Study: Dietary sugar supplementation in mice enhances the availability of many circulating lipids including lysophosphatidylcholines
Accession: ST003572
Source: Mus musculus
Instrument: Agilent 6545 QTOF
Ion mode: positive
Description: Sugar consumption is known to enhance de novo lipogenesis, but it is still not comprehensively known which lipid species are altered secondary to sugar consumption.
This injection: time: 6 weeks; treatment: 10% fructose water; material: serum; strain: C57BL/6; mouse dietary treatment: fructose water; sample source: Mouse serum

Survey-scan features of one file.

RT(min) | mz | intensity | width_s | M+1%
24.76 | 203.2 | 2.4e3 | 6 | 18
24.77 | 369.4 | 9.0e5 | 6 | 27
24.77 | 668.6 | 5.2e5 | 5 | 50
24.77 | 161.1 | 1.1e4 | 6 | 14
24.77 | 243.2 | 4.1e3 | 6 | 25
24.77 | 386.4 | 3.0e3 | 7 | 32
24.77 | 259.2 | 2.8e3 | 6 | 28
24.77 | 229.2 | 2.5e3 | 5 | 26
24.78 | 215.2 | 3.1e3 | 6 | 18
24.80 | 643.6 | 3.8e3 | 6 | 24
24.83 | 642.6 | 7.8e3 | 6 | -
24.85 | 429.4 | 1.1e4 | 7 | 31
24.90 | 383.4 | 1.2e4 | 2 | -
24.93 | 918.9 | 4.1e3 | 5 | 73
24.93 | 383.4 | 1.6e4 | 4 | 29
24.93 | 682.7 | 6.6e3 | 5 | 45
24.93 | 892.9 | 4.4e3 | 4 | 66
24.94 | 962.9 | 2.9e3 | 4 | 70
25.15 | 369.4 | 1.9e4 | 6 | 29
25.27 | 890.9 | 3.1e3 | 5 | 55
